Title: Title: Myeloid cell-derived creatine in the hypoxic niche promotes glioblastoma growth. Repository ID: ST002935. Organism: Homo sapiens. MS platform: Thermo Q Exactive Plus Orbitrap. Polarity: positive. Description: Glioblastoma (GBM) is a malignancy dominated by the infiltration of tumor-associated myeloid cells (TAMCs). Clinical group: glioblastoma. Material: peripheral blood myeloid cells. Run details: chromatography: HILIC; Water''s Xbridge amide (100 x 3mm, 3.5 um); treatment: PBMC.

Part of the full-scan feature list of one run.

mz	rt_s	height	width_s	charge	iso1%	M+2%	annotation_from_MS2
81.0447	5	6.5e6	11	-	-	-
83.0603	7	1.5e7	9	-	-	-
83.0603	13	1.6e7	15	-	-	-
83.0603	26	1.6e7	25	-	-	-
81.0448	26	6.3e6	8	-	-	-
83.0603	28	1.6e7	6	-	-	-
116.0706	28	7.4e5	27	-	-	-
90.0549	30	1.1e6	23	-	-	-
64.0160	34	1.0e6	23	-	-	-
123.0552	38	4.5e5	130	-	-	-	C6H7N2O+
116.0706	40	7.3e5	25	-	-	-
79.9897	49	3.2e6	31	-	-	-
83.0603	55	1.6e7	19	1	0	-
81.0447	55	7.0e6	32	-	-	-
114.0662	55	1.8e6	19	-	-	-
90.0549	55	1.1e6	7	-	-	-
120.9662	57	4.9e5	35	-	-	-
81.0448	59	6.7e6	8	-	-	-
64.0159	61	1.0e6	11	-	-	-
90.0549	63	1.0e6	21	-	-	-
116.0706	64	7.1e5	27	-	-	-
79.0291	70	4.9e5	21	-	-	-
79.9897	72	3.2e6	10	-	-	-
114.0662	76	1.8e6	23	-	-	-
81.0447	78	6.8e6	16	-	-	-
79.9897	79	3.4e6	14	-	-	-
83.0603	81	1.6e7	19	-	-	-
79.0290	81	4.7e5	8	-	-	-
79.9897	93	3.4e6	9	-	-	-
114.0662	93	1.7e6	13	-	-	-
64.0160	95	1.0e6	65	-	-	-
79.9897	97	3.3e6	7	-	-	-
83.0603	99	1.5e7	19	-	-	-
79.0291	104	4.7e5	38	-	-	-
81.0448	106	6.9e6	8	-	-	-
114.0662	106	1.7e6	14	-	-	-
90.0549	106	1.0e6	40	-	-	-
116.0706	108	7.3e5	42	-	-	-
79.0291	125	4.5e5	25	-	-	-
83.0603	129	1.6e7	27	1	4	-
81.0447	129	6.5e6	31	-	-	-
114.0662	129	1.7e6	16	-	-	-
114.0662	137	1.7e6	13	-	-	-
118.0862	137	5.9e5	15	-	-	-	C5H12NO2+
90.0549	141	9.5e5	8	-	-	-
84.0638	145	6.5e5	7	-	-	-
79.0291	145	4.7e5	15	-	-	-
90.0549	148	9.9e5	17	-	-	-
81.0448	150	7.1e6	10	-	-	-
79.9897	150	3.5e6	15	-	-	-
492.3237	159	9.3e6	8	1	31	5
591.4030	159	2.8e6	8	1	36	-
475.2969	159	9.8e5	8	1	28	4
533.3503	159	6.9e5	8	1	33	-	C30H50N2O4P+
513.2530	159	6.4e5	8	1	27	-
721.5056	165	3.7e6	8	1	52	13
680.4788	165	3.7e6	8	1	45	11
663.4524	165	5.6e5	8	1	44	-
638.3362	165	5.1e5	8	-	-	-
654.3313	167	8.0e6	7	1	37	8
531.4080	167	4.8e6	7	1	34	4
589.4610	167	1.2e6	7	1	38	-
695.3572	167	1.1e6	7	1	43	-
569.3634	167	8.2e5	7	1	40	-
547.4586	167	5.1e5	7	-	-	-
675.2597	167	4.8e5	7	1	38	-
580.4241	167	4.5e5	7	-	-	-
695.5456	169	2.0e6	7	1	44	-
637.4931	169	1.3e6	7	-	-	-
554.1755	169	5.5e5	7	1	54	-
409.2803	175	1.7e6	7	-	-	-
810.5677	175	7.8e5	19	-	-	-
393.2857	177	7.0e8	9	1	22	3
768.5363	177	1.3e8	7	1	47	12
376.2589	177	6.9e7	9	1	22	3
434.3123	177	1.7e7	21	1	29	6
789.4657	177	1.2e7	9	1	48	16
85.3922	177	5.4e6	7	-	-	-
751.5091	177	4.8e6	7	1	59	14
773.4917	177	3.5e6	9	1	55	14
85.3907	177	3.0e6	7	-	-	-
98.3202	177	2.5e6	9	-	-	-
85.5037	177	2.4e6	7	-	-	-
85.5022	177	1.1e6	7	-	-	-
85.6151	177	5.0e5	9	-	-	-
87.7176	177	4.5e5	9	-	-	-
414.2150	178	8.7e6	19	1	27	9
398.2410	178	1.7e6	19	1	27	-
393.2514	178	1.5e6	9	-	-	-
361.2331	178	6.1e5	9	-	-	-
809.5631	180	1.4e6	21	-	-	-
114.0662	182	2.7e6	23	-	-	-
79.0290	182	7.5e5	11	-	-	-
432.2379	182	6.3e5	6	-	-	-
384.2156	182	5.1e5	6	-	-	-
404.2064	184	8.0e7	8	1	24	4	C22H30NO6+
83.0603	184	3.2e7	24	1	4	-
445.2331	184	2.4e7	10	1	26	4
425.1358	184	1.8e7	8	1	25	-
387.1800	184	1.7e7	8	1	22	3	C22H27O6+
81.0447	184	1.3e7	12	-	-	-
79.9897	184	4.8e6	38	-	-	-
64.0159	184	1.8e6	13	-	-	-
90.0549	184	1.6e6	53	-	-	-
409.1617	184	1.2e6	8	1	29	-
105.0423	184	1.2e6	30	-	-	-
116.0706	184	1.1e6	24	-	-	-
267.1228	184	9.7e5	8	-	-	-
641.3653	184	7.7e5	6	-	-	-
800.3867	184	6.7e5	6	-	-	-
118.0862	184	6.7e5	51	-	-	-	C5H12NO2+
620.4356	184	5.9e5	8	-	-	-
664.4618	184	5.4e5	8	-	-	-
67.0418	184	5.4e5	85	-	-	-
94.0525	184	4.8e5	38	-	-	-
121.0644	184	4.8e5	6	-	-	-
350.2548	186	5.0e6	8	1	15	-
309.2284	186	3.0e6	8	1	21	-
292.2018	186	1.5e6	8	1	13	-
330.1575	186	1.2e6	6	-	-	-
729.4180	186	6.1e5	6	-	-	-
708.4872	186	5.6e5	8	1	27	-
351.2392	186	5.0e5	8	-	-	-
391.2701	188	8.0e5	8	-	-	-
337.2232	188	7.3e5	6	-	-	-
114.0662	192	1.4e6	7	-	-	-
316.2116	192	5.9e5	9	1	14	-
83.0603	193	1.3e7	15	-	-	-
146.1651	193	9.4e5	25	-	-	-	spermidine, C7H19N3 [M+H]+
420.2016	193	4.6e5	11	1	26	-
316.3208	195	1.6e6	7	1	22	-	C19H42NO2+
79.9897	197	3.4e6	8	-	-	-
132.1019	197	1.5e6	23	-	-	-
64.0159	197	9.5e5	11	-	-	-
288.2897	199	2.1e6	9	1	20	-
485.3585	201	5.4e5	11	1	30	7	C26H49N2O6+
116.0706	203	6.8e5	8	-	-	-
83.0603	207	1.6e7	10	-	-	-
81.0448	207	6.1e6	15	-	-	-
83.0603	211	1.3e7	17	-	-	-
794.6040	211	3.4e6	8	1	48	20	PC O-38:5, C46H84NO7P [M+H]+
834.5997	211	1.2e6	8	1	59	-
792.5882	211	8.9e5	8	1	52	-
766.5725	211	8.4e5	9	1	53	-
832.5870	211	7.8e5	8	1	41	-
836.6127	211	6.2e5	8	1	50	16
830.5694	211	4.5e5	8	1	66	-
808.5832	213	5.7e6	7	1	44	-
810.5986	213	3.9e6	7	1	49	17
768.5881	213	3.6e6	7	1	48	18	PC O-36:4, C44H82NO7P [M+H]+
806.5686	213	3.2e6	7	1	53	-
782.5675	215	1.1e7	7	1	49	-
784.5822	215	8.9e6	7	1	45	-
786.5980	215	4.1e6	7	1	43	13	PC 36:2, C44H84NO8P [M+H]+
840.6198	215	7.4e5	7	1	48	-
820.5243	215	6.2e5	7	1	55	-
822.5392	215	4.9e5	7	1	45	-
86.9512	215	4.5e5	7	-	-	-
758.5673	216	6.7e6	10	1	46	-	PC 34:2, C42H80NO8P [M+H]+
760.5821	216	4.0e6	8	1	41	11
64.0159	216	8.3e5	8	-	-	-
724.5263	216	7.5e5	8	1	43	-
239.0790	216	7.3e5	8	-	-	-
780.5518	216	5.1e5	9	1	46	-
744.5889	216	4.4e5	8	-	-	-
81.0447	218	5.9e6	25	-	-	-
732.5527	218	7.2e5	8	1	42	-
756.5514	218	5.8e5	10	-	-	-
734.5680	218	5.1e5	8	-	-	-
796.5238	218	4.5e5	10	-	-	-
316.3208	220	1.1e6	6	-	-	-
360.3622	220	8.3e5	6	-	-	-
156.1383	220	5.3e5	8	-	-	-
288.2896	222	5.3e6	6	-	-	-
105.0423	222	8.9e5	8	-	-	-
286.3104	222	7.7e5	6	-	-	-
271.3189	222	6.1e5	6	-	-	-
242.2841	224	1.8e7	6	-	-	-	C16H36N+
258.2792	224	3.0e6	6	-	-	-
136.9402	224	1.6e6	121	-	-	-
284.3311	224	1.3e6	6	-	-	-
256.2998	224	8.8e5	8	1	20	-
136.0618	224	6.5e5	33	-	-	-	C5H6N5+
64.0159	226	1.1e6	10	1	6	-
123.0552	226	4.7e5	85	-	-	-	C6H7N2O+
214.2528	228	2.2e7	10	1	15	1
589.5048	228	5.1e5	10	1	38	-
105.0423	230	3.9e6	8	1	4	-
79.9897	230	3.9e6	27	-	-	-
114.0662	230	1.6e6	29	-	-	-
120.9662	230	1.4e6	8	-	-	-
146.1651	230	1.2e6	46	-	-	-	spermidine, C7H19N3 [M+H]+
146.0188	230	1.2e6	8	-	-	-
104.9923	230	1.0e6	8	-	-	-
186.9953	230	6.3e5	8	-	-	-
202.9693	230	5.9e5	8	-	-	-
118.0862	230	5.5e5	44	-	-	-	C5H12NO2+
398.2411	230	4.8e5	10	-	-	-
84.0637	232	6.6e5	15	-	-	-
81.0447	236	6.0e6	17	-	-	-
